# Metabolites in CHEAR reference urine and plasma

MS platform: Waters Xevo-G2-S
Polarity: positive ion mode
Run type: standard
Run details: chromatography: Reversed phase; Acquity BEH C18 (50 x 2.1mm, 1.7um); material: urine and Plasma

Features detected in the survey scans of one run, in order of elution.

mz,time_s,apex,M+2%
140.002,6,1.9e2,-
224.121,6,1.2e2,-
122.074,8,8.4e1,-
236.158,9,1.3e2,-
118.079,10,1.4e2,-
143.058,11,2.9e2,-
221.029,11,2.3e2,-
252.066,11,1.3e2,-
280.103,12,2.9e2,-
214.982,13,3.0e2,-
194.115,14,1.9e2,-
155.973,16,2.6e2,-
149.064,17,1.3e2,-
78.036,21,1.6e2,-
89.040,22,2.7e2,-
152.020,22,2.5e2,-
282.947,22,1.7e2,-
329.027,23,2.7e2,-
130.066,23,1.7e2,-
398.966,24,2.7e2,-
140.005,24,2.4e2,-
397.982,24,2.1e2,-
139.999,25,1.6e2,-
399.956,26,2.3e2,-
208.973,26,2.2e2,-
558.921,26,2.1e2,-
145.053,26,1.8e2,-
393.953,26,1.8e2,-
392.961,26,1.6e2,-
390.943,26,1.2e2,-
205.072,26,1.1e2,-
239.061,26,1.1e2,-
221.207,27,1.1e2,-
395.987,28,3.2e2,-
208.964,28,2.4e2,-
243.004,28,1.6e2,-
445.877,28,1.3e2,-
281.949,28,1.3e2,-
160.117,28,1.2e2,-
285.965,29,2.3e2,-
392.974,29,1.8e2,-
558.913,29,1.1e2,-
398.939,29,8.3e1,-
398.958,30,2.5e2,-
279.954,30,1.9e2,-
208.968,30,1.8e2,-
145.075,30,1.3e2,-
556.882,30,1.2e2,-
112.103,30,9.3e1,-
399.966,31,2.8e2,-
280.094,32,3.2e2,-
556.914,32,1.7e2,-
222.037,32,1.5e2,-
279.937,32,1.2e2,-
399.943,32,1.2e2,-
384.962,32,1.1e2,-
280.114,32,8.9e1,-
332.021,32,6.5e1,-
553.894,33,3.3e2,62
408.943,33,3.1e2,-
280.937,33,2.8e2,-
385.976,33,2.8e2,-
390.947,33,1.9e2,-
273.957,33,1.8e2,-
144.081,33,1.3e2,-
224.953,33,1.3e2,-
222.022,34,3.3e2,-
116.054,34,3.1e2,-
286.969,34,2.9e2,-
279.074,34,1.9e2,-
553.928,34,1.7e2,-
97.047,34,1.2e2,-
137.996,34,1.0e2,-
137.989,35,1.9e2,-
252.069,35,1.6e2,-
333.018,35,1.2e2,-
325.033,35,8.5e1,-
112.125,35,8.0e1,-
288.967,36,2.0e2,-
222.011,36,1.4e2,-
400.968,36,1.1e2,-
399.959,37,3.1e2,-
276.161,37,2.8e2,-
469.885,37,2.5e2,-
143.210,37,2.0e2,-
392.949,37,8.8e1,-
553.880,38,2.9e2,-
278.928,38,2.6e2,-
556.894,38,2.1e2,-
558.901,38,1.9e2,-
470.887,38,1.7e2,-
329.040,38,1.6e2,-
396.961,38,1.0e2,-
398.949,38,9.7e1,-
145.083,38,7.1e1,-
145.046,39,2.3e2,-
289.944,39,1.7e2,-
239.064,39,1.3e2,-
242.997,39,1.1e2,-
278.979,40,3.1e2,-
